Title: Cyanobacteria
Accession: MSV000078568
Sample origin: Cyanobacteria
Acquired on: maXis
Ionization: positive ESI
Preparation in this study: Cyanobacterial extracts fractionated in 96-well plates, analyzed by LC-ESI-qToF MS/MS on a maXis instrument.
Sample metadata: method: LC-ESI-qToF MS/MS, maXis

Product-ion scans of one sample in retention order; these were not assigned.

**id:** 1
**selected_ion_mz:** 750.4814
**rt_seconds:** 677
"M/Z","RelativeIntensity"
"158.9608","74"
"204.9798","77"
"226.9514","110"
"271.8780","77"
"271.9797","71"
"272.8961","71"
"395.8976","76"
"427.2174","85"
"430.9187","77"
"453.5205","68"
"494.5612","74"
"580.3438","79"
"679.0319","77"
"683.4471","69"
"693.3393","117"
"694.1804","93"
"695.3533","126"
"699.5706","73"
"709.3784","1000"
"710.3834","415"
"711.3787","467"
"712.3857","210"
"713.3851","115"
"731.5853","68"
"746.8416","112"
"747.4140","69"
"747.8414","110"
"748.8529","142"

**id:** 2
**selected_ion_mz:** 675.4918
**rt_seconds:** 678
"M/Z","RelativeIntensity"
"90.9743","500"
"120.0974","573"
"158.9626","598"
"161.0993","695"
"165.0971","512"
"226.9453","500"
"243.9428","695"
"266.9749","573"
"336.9307","927"
"343.1352","622"
"361.1982","573"
"404.9107","537"
"408.1877","500"
"469.9368","537"
"472.8944","1000"
"472.9529","634"
"539.9615","561"
"611.9072","537"
"638.5460","537"
"642.4393","610"
"643.3879","524"
"663.9072","561"
"671.5216","622"
"672.3680","549"
"672.4518","549"
"672.9783","683"
"673.3655","500"
"673.7167","549"

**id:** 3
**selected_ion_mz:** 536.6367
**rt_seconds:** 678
"M/Z","RelativeIntensity"
"133.0846","358"
"158.9666","306"
"208.9451","328"
"226.9491","978"
"256.2661","455"
"267.2026","298"
"267.9676","358"
"270.3183","321"
"282.3262","321"
"284.2952","1000"
"284.3377","410"
"318.7997","298"
"336.9369","306"
"347.1318","343"
"405.8350","343"
"422.9298","343"
"453.7884","448"
"468.8028","358"
"472.2563","306"
"473.4464","351"
"474.3778","328"
"489.8328","366"
"492.5629","396"
"494.5541","403"
"496.3909","314"
"533.3183","396"
"534.3340","396"
"534.5663","507"

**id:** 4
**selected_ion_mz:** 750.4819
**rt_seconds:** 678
"M/Z","RelativeIntensity"
"158.9619","87"
"226.9523","158"
"252.8844","81"
"295.1965","72"
"302.2130","76"
"336.2104","82"
"362.9248","110"
"363.9271","76"
"494.5677","96"
"523.6378","72"
"619.8913","79"
"655.3154","123"
"669.4928","74"
"693.3541","213"
"694.3530","105"
"695.3360","94"
"700.1552","72"
"705.0663","76"
"709.3787","993"
"709.5223","77"
"710.3812","1000"
"710.4893","76"
"711.0291","77"
"711.3798","717"
"712.3797","348"
"746.8328","82"
"747.5483","94"
"747.8621","74"

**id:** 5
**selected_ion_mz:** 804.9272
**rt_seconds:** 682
"M/Z","RelativeIntensity"
"146.1207","108"
"200.9454","84"
"226.9509","1000"
"227.9537","89"
"233.1662","106"
"273.1428","91"
"336.9281","104"
"343.9318","95"
"362.9288","270"
"377.2426","115"
"401.9353","93"
"430.9140","294"
"431.9485","91"
"456.8833","122"
"494.5569","102"
"498.9063","117"
"499.9157","91"
"522.5862","86"
"525.1734","104"
"536.0977","108"
"537.9055","102"
"566.9080","124"
"570.8568","84"
"634.8656","122"
"727.7840","84"
"734.5212","89"
"801.6602","84"
"802.3322","84"

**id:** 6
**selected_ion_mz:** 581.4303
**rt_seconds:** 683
"M/Z","RelativeIntensity"
"178.1141","508"
"226.9534","738"
"233.1771","336"
"241.0414","328"
"254.2852","607"
"256.2825","434"
"268.3032","393"
"309.8894","377"
"310.9132","352"
"362.9242","557"
"377.9928","344"
"379.9136","352"
"446.8825","484"
"447.9082","1000"
"456.8430","631"
"515.7525","377"
"536.5707","607"
"537.5801","361"
"539.4511","352"
"541.4402","541"
"573.3842","344"
"577.7576","336"
"578.3680","443"
"578.5814","484"
"578.8748","410"
"579.3546","508"
"579.6088","549"
"579.6395","697"

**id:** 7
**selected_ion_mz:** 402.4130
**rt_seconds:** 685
"M/Z","RelativeIntensity"
"75.8785","230"
"104.0510","305"
"105.0696","198"
"119.0806","192"
"122.0569","267"
"133.0849","278"
"150.0905","1000"
"150.1177","241"
"151.0897","230"
"265.9571","203"
"283.2605","176"
"284.2631","171"
"316.9028","262"
"319.0036","198"
"333.0093","235"
"336.0377","219"
"337.2426","262"
"347.1638","203"
"357.8874","294"
"364.3163","203"
"399.2162","192"
"399.2913","192"
"400.1724","214"
"400.2145","219"
"400.3197","155"

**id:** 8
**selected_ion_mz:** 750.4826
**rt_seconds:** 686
"M/Z","RelativeIntensity"
"709.3787","1000"
"710.3804","364"
"711.3774","560"
"712.3769","168"

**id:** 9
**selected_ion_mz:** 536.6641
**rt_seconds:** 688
"M/Z","RelativeIntensity"
"137.0929","474"
"254.2880","474"
"256.2656","551"
"265.9513","513"
"267.1046","718"
"268.2964","487"
"270.3180","564"
"282.3158","615"
"284.2947","756"
"285.2959","718"
"335.2145","526"
"351.6771","615"
"408.4566","526"
"434.9062","603"
"438.5078","526"
"458.9738","577"
"461.2577","526"
"471.8022","590"
"492.5464","615"
"493.5545","526"
"513.6843","551"
"520.5809","897"
"521.5125","654"
"521.5852","1000"
"533.5414","897"
"533.8325","615"
"534.3403","564"
"535.0056","872"

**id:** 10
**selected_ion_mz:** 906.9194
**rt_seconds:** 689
"M/Z","RelativeIntensity"
"158.9631","151"
"159.1350","100"
"226.9509","1000"
"227.9596","101"
"249.0035","72"
"268.3259","89"
"306.8944","91"
"311.2924","74"
"359.9018","82"
"362.9302","199"
"376.2730","76"
"395.2167","82"
"402.3640","100"
"430.9167","246"
"494.5501","108"
"498.8996","143"
"503.2602","84"
"566.8830","124"
"634.7595","98"
"634.8798","163"
"661.4836","86"
"702.8712","229"
"740.5688","91"
"770.8483","150"
"771.8522","107"
"838.8448","82"
"848.9318","74"
"903.5784","144"

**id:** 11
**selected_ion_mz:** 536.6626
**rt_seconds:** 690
"M/Z","RelativeIntensity"
"129.9915","602"
"158.9589","500"
"182.1898","477"
"229.0812","557"
"240.2721","500"
"257.1453","500"
"265.9611","455"
"284.2951","489"
"284.3252","705"
"294.9410","545"
"318.7941","432"
"319.7933","443"
"352.7932","455"
"453.7861","511"
"454.8043","432"
"469.3291","466"
"470.3279","432"
"471.7912","511"
"483.5342","523"
"493.5557","1000"
"520.5796","693"
"521.5161","455"
"521.5979","455"
"521.6343","466"
"533.5664","477"
"533.8361","489"
"534.5637","523"
"534.8712","523"

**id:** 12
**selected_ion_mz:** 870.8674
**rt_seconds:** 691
"M/Z","RelativeIntensity"
"158.9637","193"
"159.9666","75"
"178.9965","84"
"226.9518","1000"
"265.9508","77"
"273.1913","75"
"294.9426","75"
"312.0364","88"
"342.9092","91"
"368.3923","89"
"430.9169","172"
"438.5028","78"
"491.1403","75"
"498.8999","102"
"500.0096","80"
"501.3499","82"
"536.5616","78"
"566.8882","170"
"567.8967","102"
"593.2812","77"
"659.8399","82"
"673.8799","108"
"702.8699","97"
"735.3608","115"
"830.2975","119"
"832.2852","177"
"867.5599","159"
"868.5417","122"

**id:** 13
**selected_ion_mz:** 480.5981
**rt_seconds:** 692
"M/Z","RelativeIntensity"
"95.0775","617"
"127.1414","642"
"216.9240","494"
"226.9549","506"
"228.2235","481"
"237.0527","580"
"256.2597","839"
"256.2935","580"
"268.2628","481"
"276.0006","494"
"277.1358","580"
"286.3181","494"
"360.7200","519"
"362.9289","543"
"371.2045","531"
"383.4118","531"
"408.9460","519"
"413.2562","666"
"419.2157","519"
"441.2982","1000"
"442.2955","543"
"463.3699","580"
"464.3814","494"
"464.4200","481"
"466.4035","531"
"477.2877","494"
"478.4239","593"
"478.5135","963"

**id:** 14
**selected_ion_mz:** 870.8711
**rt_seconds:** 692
"M/Z","RelativeIntensity"
"226.9489","1000"
"239.0916","88"
"266.1353","79"
"268.9576","87"
"279.0839","81"
"286.9043","79"
"362.9256","538"
"430.9117","193"
"434.0765","107"
"498.8977","125"
"508.5444","90"
"519.3451","92"
"532.8976","79"
"566.8925","177"
"593.5953","81"
"599.3743","81"
"599.8671","81"
"643.5261","77"
"702.8722","116"
"737.3144","112"
"783.6837","92"
"830.2833","142"
"831.2849","131"
"832.2921","129"
"833.2820","123"
"850.0882","90"
"867.5552","109"
"867.6959","79"

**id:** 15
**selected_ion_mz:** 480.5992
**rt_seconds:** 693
"M/Z","RelativeIntensity"
"106.9618","270"
"216.9181","250"
"242.0827","358"
"256.2648","284"
"260.0988","243"
"264.9452","297"
"281.9103","277"
"282.3148","263"
"305.2532","392"
"313.8031","297"
"341.0685","304"
"343.2146","291"
"345.8780","243"
"354.3643","284"
"371.1604","243"
"397.1679","250"
"411.1947","243"
"441.2917","1000"
"441.8967","412"
"463.7983","250"
"465.5186","250"
"478.2758","358"
"478.4978","351"
"478.5326","230"

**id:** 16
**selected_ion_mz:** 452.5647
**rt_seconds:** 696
"M/Z","RelativeIntensity"
"143.8520","488"
"214.2503","465"
"224.2510","640"
"226.2581","558"
"228.2676","1000"
"235.1354","488"
"241.1763","419"
"242.2995","605"
"250.9501","465"
"256.2971","907"
"256.7270","512"
"261.0111","523"
"269.2971","407"
"362.9307","558"
"383.1975","465"
"413.2653","360"
"424.4188","407"
"430.1326","744"
"430.8552","407"
"437.4650","686"
"446.2161","454"
"449.1763","419"
"450.2525","419"
"450.3711","442"
"450.5036","430"

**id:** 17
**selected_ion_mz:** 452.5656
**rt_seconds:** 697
"M/Z","RelativeIntensity"
"47.0622","712"
"74.0812","742"
"90.9759","1000"
"128.1466","591"
"133.9765","742"
"158.9614","576"
"187.0434","606"
"216.9214","576"
"228.2656","758"
"242.2070","636"
"254.1193","621"
"257.3049","742"
"269.8661","833"
"283.2724","576"
"315.0967","606"
"338.3437","682"
"355.2495","667"
"362.9124","636"
"371.1628","591"
"381.2993","591"
"385.1797","909"
"393.1729","606"
"410.9896","636"
"415.2164","606"
"419.7462","667"
"449.7424","788"
"450.2413","621"
"450.3376","591"

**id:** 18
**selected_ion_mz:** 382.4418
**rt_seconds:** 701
"M/Z","RelativeIntensity"
"59.0577","592"
"188.1224","566"
"226.9592","737"
"243.9379","487"
"288.8898","632"
"315.1901","1000"
"340.3669","526"
"364.9657","474"

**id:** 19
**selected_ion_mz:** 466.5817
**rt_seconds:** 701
"M/Z","RelativeIntensity"
"129.9890","380"
"158.9619","417"
"214.2532","398"
"226.9532","990"
"237.2305","389"
"254.0460","361"
"262.8729","361"
"282.3248","398"
"330.1678","333"
"367.9716","370"
"379.1954","417"
"401.1837","352"
"409.2116","370"
"415.1347","361"
"463.2628","333"
"463.7843","398"
"464.2785","352"
"464.5144","1000"
"465.0635","352"

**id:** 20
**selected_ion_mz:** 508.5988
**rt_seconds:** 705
"M/Z","RelativeIntensity"
"139.0740","226"
"209.1611","333"
"211.1749","231"
"226.9517","920"
"254.2822","403"
"255.2796","253"
"256.2607","1000"
"257.2676","263"
"257.3077","247"
"284.2978","747"
"294.8105","220"
"310.3069","242"
"337.9353","280"
"340.1265","263"
"341.1917","253"
"354.3686","274"
"368.9669","263"
"437.2500","247"
"439.1506","441"
"450.5000","226"
"461.3185","231"
"463.7967","253"
"464.5471","290"
"477.6564","231"
"505.3433","344"
"505.5187","269"
"506.4014","247"
"506.5638","419"

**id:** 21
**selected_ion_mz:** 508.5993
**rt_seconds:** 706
"M/Z","RelativeIntensity"
"226.9490","579"
"228.9515","368"
"242.0923","386"
"251.1994","430"
"256.2621","1000"
"256.2969","456"
"276.1232","456"
"282.3284","360"
"284.2932","623"
"286.2880","386"
"326.3318","403"
"337.1439","403"
"371.1576","605"
"399.2691","377"
"419.2161","360"
"419.3669","351"
"439.1595","693"
"450.4979","368"
"451.7998","368"
"454.4560","421"
"470.3256","403"
"476.2852","360"
"481.1138","360"
"505.3344","649"
"505.5149","737"
"505.5559","395"
"506.5308","851"
"506.5619","921"

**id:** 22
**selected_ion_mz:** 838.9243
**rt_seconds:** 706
"M/Z","RelativeIntensity"
"110.0339","104"
"137.1345","77"
"146.1118","100"
"158.9659","186"
"175.9555","84"
"225.8544","92"
"226.9521","1000"
"227.9572","75"
"228.9557","178"
"298.3185","81"
"350.9041","84"
"362.9294","228"
"371.1511","98"
"422.2695","75"
"430.9155","443"
"431.9221","109"
"507.1277","109"
"508.1411","77"
"566.8899","511"
"567.8964","107"
"634.8730","282"
"636.8773","104"
"702.8654","417"
"702.9567","92"
"703.8796","146"
"704.8647","173"
"770.8495","111"
"771.6637","79"

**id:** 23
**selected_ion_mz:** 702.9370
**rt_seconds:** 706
"M/Z","RelativeIntensity"
"123.1145","83"
"146.1190","69"
"158.9643","647"
"197.9710","71"
"226.9506","883"
"227.9562","72"
"265.9603","67"
"294.9373","77"
"297.0377","69"
"345.1581","181"
"345.1902","79"
"362.9267","331"
"363.9402","146"
"364.9318","77"
"371.1626","69"
"380.1458","72"
"397.2079","71"
"430.9129","1000"
"432.9167","83"
"498.9004","85"
"551.3673","72"
"566.8878","233"
"698.9965","183"
"699.4702","177"
"699.5259","69"
"699.6690","80"
"699.9865","162"
"701.3944","146"

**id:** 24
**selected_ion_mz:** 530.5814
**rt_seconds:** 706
"M/Z","RelativeIntensity"
"123.1189","181"
"149.0200","185"
"158.9605","361"
"226.9538","1000"
"226.9924","218"
"227.2563","171"
"227.9588","213"
"268.2924","232"
"269.2974","162"
"270.2682","259"
"293.2189","227"
"294.9355","236"
"308.1218","324"
"362.9246","162"
"363.0107","171"
"398.3431","185"
"447.9039","176"
"451.7914","185"
"498.8884","199"
"528.4100","232"
"528.5468","380"
"528.6021","204"

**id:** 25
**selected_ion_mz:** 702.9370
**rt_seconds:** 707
"M/Z","RelativeIntensity"
"147.1166","57"
"158.9651","454"
"159.1143","54"
"226.9518","824"
"233.1471","66"
"242.9196","101"
"257.9275","61"
"260.9053","54"
"286.9618","62"
"294.9464","151"
"362.9254","365"
"364.9296","54"
"430.9145","1000"
"431.9153","128"
"446.9861","61"
"498.9019","402"
"501.9467","54"
"522.6160","96"
"566.8898","176"
"634.8718","78"
"673.1251","58"
"685.6469","61"
"698.9825","153"
"699.4897","154"
"699.6230","72"
"699.7679","57"
"700.0045","107"
"701.3993","286"

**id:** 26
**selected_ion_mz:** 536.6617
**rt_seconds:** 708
"M/Z","RelativeIntensity"
"130.1185","463"
"132.9873","516"
"135.0520","453"
"200.8543","442"
"226.9533","801"
"240.1299","400"
"240.2626","411"
"243.9474","442"
"254.2787","811"
"256.2618","442"
"282.3188","411"
"285.3275","1000"
"304.9023","432"
"311.2947","621"
"318.7823","421"
"362.9185","716"
"413.1545","432"
"424.4765","590"
"451.0640","411"
"481.2664","421"
"492.5512","706"
"492.5918","537"
"493.5556","421"
"496.2824","474"
"533.3395","432"
"533.8264","400"
"534.5599","695"
"534.8062","432"

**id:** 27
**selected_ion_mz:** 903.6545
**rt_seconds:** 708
"M/Z","RelativeIntensity"
"158.9626","220"
"226.9507","1000"
"232.1211","120"
"258.9257","102"
"294.9373","118"
"362.9265","355"
"396.8787","105"
"419.3953","111"
"430.9157","303"
"432.9110","109"
"464.2274","118"
"488.8798","111"
"498.9087","155"
"533.2517","135"
"566.8912","335"
"567.8884","144"
"576.2672","102"
"578.2819","146"
"634.8697","373"
"635.8730","146"
"702.8613","272"
"770.8428","381"
"771.8487","129"
"831.6684","102"
"838.8431","142"
"900.7071","133"
"901.6958","113"
"903.6554","124"

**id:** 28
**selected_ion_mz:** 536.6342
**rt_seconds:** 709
"M/Z","RelativeIntensity"
"96.0874","384"
"128.9543","490"
"152.1533","413"
"158.9653","509"
"170.8013","404"
"217.1177","413"
"226.9483","1000"
"254.2811","442"
"256.2620","500"
"268.3056","394"
"270.3010","452"
"270.3337","509"
"282.3085","384"
"284.2966","432"
"301.8971","548"
"318.7939","394"
"319.7968","461"
"371.1704","442"
"453.7988","423"
"474.1118","413"
"475.2434","423"
"492.5508","567"
"493.5565","413"
"507.3475","471"
"520.5342","615"
"533.3695","481"
"533.8542","442"
"534.1624","394"

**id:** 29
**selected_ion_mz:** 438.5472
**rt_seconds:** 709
"M/Z","RelativeIntensity"
"158.9588","661"
"175.0354","569"
"186.1815","585"
"201.1987","646"
"209.7621","1000"
"214.2506","569"
"216.9125","769"
"226.9505","585"
"228.2404","569"
"233.0470","539"
"255.1386","616"
"256.2588","692"
"285.1007","677"
"357.1432","600"
"371.1692","631"
"372.1634","769"
"397.2795","661"
"399.0943","616"
"403.4076","969"
"435.2373","677"

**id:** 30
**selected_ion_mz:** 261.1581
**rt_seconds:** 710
"M/Z","RelativeIntensity"
"60.9400","694"
"151.8858","822"
"160.0647","597"
"188.9861","678"
"192.0958","1000"
"215.7913","661"
"259.1116","839"

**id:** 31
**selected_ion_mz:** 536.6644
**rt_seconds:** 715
"M/Z","RelativeIntensity"
"200.9565","439"
"220.1247","500"
"243.9659","412"
"254.2744","395"
"265.9645","465"
"271.3241","404"
"280.2987","482"
"282.2796","377"
"284.2980","693"
"285.2986","675"
"285.3363","412"
"336.9171","386"
"362.9270","737"
"371.2236","386"
"443.0102","412"
"454.9818","395"
"469.3307","447"
"471.7896","509"
"490.2489","412"
"492.5499","939"
"493.0024","377"
"493.5524","1000"
"494.3245","404"
"520.5355","456"
"520.5794","386"
"533.5391","395"
"533.5869","421"
"534.5637","1000"

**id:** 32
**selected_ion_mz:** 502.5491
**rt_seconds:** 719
"M/Z","RelativeIntensity"
"108.0821","265"
"160.9643","325"
"184.8887","365"
"209.1105","185"
"226.9520","1000"
"227.9553","420"
"228.9462","330"
"265.9563","180"
"279.0900","205"
"291.1328","210"
"301.1808","250"
"302.7266","230"
"316.3140","185"
"362.9257","335"
"364.9342","225"
"370.9238","200"
"437.2588","355"
"438.2053","210"
"438.2345","210"
"460.2555","220"
"499.3093","225"
"499.3691","200"
"500.3237","195"
"500.3548","220"
"500.4038","250"
"500.5148","625"
"500.5908","205"
"500.8268","220"

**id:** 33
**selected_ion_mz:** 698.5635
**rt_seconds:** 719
"M/Z","RelativeIntensity"
"119.0889","161"
"126.0595","107"
"158.9651","202"
"226.9535","1000"
"242.9407","111"
"249.1495","96"
"265.9530","78"
"287.1937","85"
"294.9422","124"
"298.9125","107"
"311.3001","124"
"357.1450","91"
"362.9236","124"
"371.1538","85"
"427.3626","89"
"430.9120","754"
"431.9171","80"
"448.1342","80"
"453.3988","89"
"498.8938","222"
"525.8177","100"
"556.8043","78"
"559.5690","104"
"566.8881","165"
"567.8829","100"
"634.8806","109"
"695.5293","94"
"696.5005","91"

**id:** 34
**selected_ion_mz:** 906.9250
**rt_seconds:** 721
"M/Z","RelativeIntensity"
"54.0818","80"
"90.9775","174"
"156.9824","76"
"226.9516","1000"
"227.9505","108"
"291.9077","78"
"296.9959","85"
"299.2156","83"
"359.2206","83"
"362.9290","243"
"370.9459","82"
"385.2020","76"
"394.0246","104"
"430.9160","253"
"431.9217","78"
"473.5690","89"
"494.5648","83"
"566.8878","106"
"634.8760","163"
"635.8807","158"
"702.8619","280"
"702.9340","78"
"770.8530","182"
"838.8384","155"
"902.6979","94"
"903.5679","125"
"904.5635","82"
"904.6183","76"

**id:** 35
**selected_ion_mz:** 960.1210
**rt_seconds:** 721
"M/Z","RelativeIntensity"
"158.9616","82"
"226.9511","254"
"242.9285","86"
"299.2500","79"
"308.1455","73"
"313.1777","128"
"352.2226","102"
"352.8893","73"
"362.9256","154"
"376.2631","91"
"410.8553","75"
"421.2422","93"
"430.9081","159"
"452.5436","75"
"480.5146","1000"
"480.5662","174"
"481.5166","338"
"482.5334","187"
"485.3913","82"
"503.3779","82"
"515.8807","99"
"579.7940","77"
"626.8486","75"
"656.4070","117"
"818.3368","90"
"839.8229","82"
"856.2662","112"
"889.6727","102"

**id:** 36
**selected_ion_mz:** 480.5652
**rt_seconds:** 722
"M/Z","RelativeIntensity"
"116.1110","73"
"121.9622","80"
"158.9636","95"
"226.9622","78"
"228.2328","302"
"241.2845","70"
"242.2531","82"
"242.2853","110"
"256.2646","1000"
"257.2690","331"
"258.2660","82"
"267.8947","70"
"284.2971","153"
"285.3053","71"
"287.3224","76"
"296.3347","70"
"298.3079","114"
"309.2473","73"
"312.3247","250"
"326.3368","97"
"355.3727","80"
"364.0956","70"
"413.2756","71"
"414.2829","76"
"425.4580","78"
"441.3012","75"
"478.5116","85"
"478.5292","110"

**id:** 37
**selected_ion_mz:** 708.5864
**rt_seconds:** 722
"M/Z","RelativeIntensity"
"161.0152","79"
"243.2856","73"
"264.1974","76"
"363.1734","74"
"371.1652","103"
"383.1429","79"
"384.1575","79"
"439.2056","396"
"440.2071","86"
"441.2062","120"
"474.8394","79"
"495.2660","1000"
"495.3338","86"
"495.5867","84"
"496.2701","404"
"551.3234","444"
"552.3330","307"
"571.0682","76"
"607.3903","187"
"608.3951","161"
"663.4518","541"
"664.4557","410"
"665.4597","123"
"680.4661","95"
"687.4716","73"
"704.4553","73"
"705.4696","100"
"705.5259","79"

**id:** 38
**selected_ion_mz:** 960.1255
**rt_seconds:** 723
"M/Z","RelativeIntensity"
"226.9519","219"
"265.1428","81"
"294.9365","126"
"301.1190","77"
"302.1907","87"
"313.1744","89"
"329.2571","77"
"331.1340","79"
"331.1738","115"
"352.9122","74"
"353.1740","102"
"354.8889","89"
"362.9233","97"
"430.9182","113"
"437.1986","74"
"465.2152","84"
"480.5145","1000"
"481.5149","522"
"495.3648","86"
"560.4414","77"
"634.8813","105"
"681.8165","79"
"685.4448","95"
"703.5154","89"
"889.6879","134"
"890.6732","92"
"890.7149","102"
"912.6587","86"

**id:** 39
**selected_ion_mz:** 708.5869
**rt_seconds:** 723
"M/Z","RelativeIntensity"
"173.0893","41"
"200.9469","41"
"226.9544","91"
"383.1475","127"
"439.2029","267"
"440.2074","75"
"441.2117","56"
"495.2664","1000"
"496.2696","536"
"497.2657","95"
"551.3262","575"
"552.3327","281"
"607.3885","284"
"608.3818","64"
"653.8903","47"
"663.4532","964"
"664.4547","344"
"664.8618","45"
"665.4581","78"
"670.4669","41"
"705.4791","53"
"705.6165","48"
"706.5474","43"

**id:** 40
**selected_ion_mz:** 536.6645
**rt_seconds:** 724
"M/Z","RelativeIntensity"
"90.9756","446"
"129.9842","402"
"226.9535","609"
"265.9595","489"
"270.3172","402"
"274.7979","413"
"282.2942","609"
"284.2944","685"
"336.9392","576"
"337.1283","609"
"362.0282","435"
"362.9262","1000"
"391.1620","424"
"402.2559","402"
"402.9507","424"
"432.9099","413"
"433.4649","457"
"434.4723","511"
"444.4094","576"
"453.7895","435"
"469.8041","467"
"482.5321","446"
"492.5511","674"
"494.8192","457"
"520.5365","489"
"533.8377","848"
"534.5629","489"
"534.5962","522"

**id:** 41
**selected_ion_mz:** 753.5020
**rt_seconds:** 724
"M/Z","RelativeIntensity"
"94.0617","44"
"158.9685","99"
"226.9511","231"
"311.9333","46"
"419.7497","49"
"447.9091","42"
"472.9063","49"
"535.3249","42"
"568.2266","54"
"595.8751","44"
"684.4679","49"
"685.4352","1000"
"686.4394","598"
"687.4402","149"
"688.4445","42"
"690.5731","41"
"702.8718","73"
"709.3856","91"
"709.5338","47"
"710.3879","83"
"715.4142","44"
"749.5815","43"
"750.6018","66"

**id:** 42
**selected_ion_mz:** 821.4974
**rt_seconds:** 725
"M/Z","RelativeIntensity"
"156.1343","95"
"157.0852","79"
"159.1087","88"
"160.0713","79"
"161.1051","168"
"162.1021","82"
"162.1313","130"
"226.9493","365"
"322.1265","79"
"343.1429","77"
"362.9223","79"
"439.2086","81"
"488.8243","77"
"563.3965","79"
"566.8879","110"
"639.8429","88"
"651.8849","77"
"664.4495","77"
"677.6727","110"
"685.4336","1000"
"686.4363","519"
"687.4396","137"
"688.4383","108"
"731.5885","92"
"749.9717","79"
"760.7411","84"
"770.8634","77"
"805.3771","79"

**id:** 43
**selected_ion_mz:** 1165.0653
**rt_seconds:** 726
"M/Z","RelativeIntensity"
"220.0292","101"
"226.9490","258"
"227.9485","151"
"284.9142","91"
"294.9483","91"
"353.1536","91"
"359.2268","91"
"362.9227","440"
"391.2785","95"
"430.9106","172"
"449.4357","103"
"486.8244","103"
"498.8985","219"
"504.5020","89"
"507.4475","105"
"508.5837","99"
"556.8563","91"
"566.8975","93"
"685.4304","1000"
"686.4355","360"
"687.4407","316"
"748.5881","118"
"788.9478","91"
"793.8185","101"
"838.8494","145"
"856.7349","101"
"997.1167","81"
"1026.8199","83"

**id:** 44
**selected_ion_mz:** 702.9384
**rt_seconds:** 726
"M/Z","RelativeIntensity"
"158.9626","503"
"226.9509","847"
"227.9460","123"
"228.9525","80"
"270.2116","100"
"292.8874","84"
"294.9361","126"
"362.9234","461"
"373.2077","84"
"430.9138","1000"
"432.9269","91"
"439.1965","235"
"495.1864","82"
"495.2658","561"
"498.8979","240"
"499.9284","82"
"551.3288","322"
"566.8929","219"
"568.9049","82"
"607.3852","87"
"634.8734","130"
"635.0309","84"
"663.4478","288"
"686.4493","80"
"698.9822","121"
"699.5351","80"
"700.5081","77"
"701.4081","881"

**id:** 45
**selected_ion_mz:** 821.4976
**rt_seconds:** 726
"M/Z","RelativeIntensity"
"149.9027","87"
"156.1381","69"
"158.1889","90"
"158.9659","68"
"160.1271","65"
"161.1036","119"
"163.1230","58"
"163.1430","74"
"216.9263","89"
"223.0391","63"
"223.1729","55"
"226.9512","354"
"301.2151","78"
"348.9112","65"
"362.9258","96"
"363.1497","55"
"465.2340","60"
"469.5580","83"
"488.3427","55"
"500.8934","60"
"673.3347","65"
"682.9845","78"
"685.2748","68"
"685.4371","1000"
"686.4377","394"
"687.4359","156"
"687.4839","140"
"819.8793","56"

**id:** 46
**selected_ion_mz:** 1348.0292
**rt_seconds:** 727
"M/Z","RelativeIntensity"
"226.9492","111"
"362.9255","56"
"362.9564","43"
"430.9064","70"
"462.8676","41"
"498.9044","47"
"566.8826","75"
"571.7042","45"
"609.1125","40"
"669.6166","41"
"673.9094","50"
"685.4365","1000"
"686.4380","503"
"687.4414","167"
"837.8007","46"
"926.8691","45"
"934.7805","41"
"1014.2535","47"
"1210.7604","45"
"1344.6715","41"

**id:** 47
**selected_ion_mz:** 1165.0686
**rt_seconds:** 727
"M/Z","RelativeIntensity"
"158.9593","62"
"226.9521","244"
"362.9208","157"
"362.9867","85"
"421.8878","55"
"430.9246","120"
"431.9123","66"
"435.1900","72"
"439.1596","59"
"464.9079","61"
"497.5674","78"
"498.9040","264"
"501.9228","71"
"506.5793","61"
"508.5789","96"
"508.6778","73"
"566.8779","72"
"685.4362","1000"
"686.4401","431"
"686.5177","56"
"687.4385","160"
"702.8549","59"
"806.1699","58"
"821.8636","71"
"834.8425","59"
"897.8184","58"
"934.7440","58"
"1013.4298","62"

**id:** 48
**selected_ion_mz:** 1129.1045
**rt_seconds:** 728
"M/Z","RelativeIntensity"
"152.0718","66"
"226.9527","237"
"286.7791","52"
"313.1754","65"
"341.8843","60"
"440.2242","51"
"462.2346","51"
"463.0522","52"
"463.2663","55"
"464.3249","57"
"466.5341","1000"
"467.5387","375"
"468.5423","119"
"469.9121","63"
"470.2586","58"
"470.3637","62"
"500.9161","57"
"546.9634","51"
"566.8889","87"
"583.8862","52"
"589.1467","56"
"607.3707","53"
"642.9648","57"
"686.4150","63"
"741.8810","51"
"770.8510","84"
"799.8094","62"
"889.3004","58"

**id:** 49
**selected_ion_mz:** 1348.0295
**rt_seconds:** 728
"M/Z","RelativeIntensity"
"226.9499","78"
"265.9694","77"
"362.9167","42"
"366.1447","78"
"430.9123","119"
"431.9179","55"
"498.8947","44"
"566.8901","47"
"634.8794","88"
"685.4373","1000"
"686.4366","438"
"687.4515","187"
"690.1446","59"
"701.4045","70"
"702.8691","46"
"744.9196","59"
"770.8590","116"
"779.2040","64"
"806.7018","62"
"856.8018","65"
"890.6778","70"
"916.7614","60"
"1110.7740","50"
"1210.6825","41"
"1348.0391","67"

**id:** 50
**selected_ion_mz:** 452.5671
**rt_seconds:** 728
"M/Z","RelativeIntensity"
"230.1087","613"
"242.2805","1000"
"244.8024","520"
"245.9215","560"
"253.2817","507"
"261.0240","533"
"289.0314","493"
"319.2338","547"
"320.8644","853"
"343.1440","680"
"371.1660","467"
"385.2409","547"
"393.2190","547"
"409.1304","480"
"449.4566","440"
"450.2886","493"

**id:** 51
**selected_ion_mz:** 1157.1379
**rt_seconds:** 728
"M/Z","RelativeIntensity"
"108.8739","51"
"158.9663","60"
"226.9513","324"
"281.1352","49"
"292.2035","50"
"294.9313","56"
"335.8981","47"
"362.9253","77"
"430.9116","73"
"450.0786","56"
"465.9001","47"
"474.9514","46"
"494.5663","1000"
"495.5692","471"
"496.3744","49"
"496.5626","93"
"497.2216","46"
"498.9033","121"
"633.4277","54"
"669.1898","51"
"685.4431","59"
"783.7715","49"
"825.0281","49"
"834.3488","54"
"880.8636","66"
"1077.9314","55"
"1128.4482","56"
"1133.2264","47"
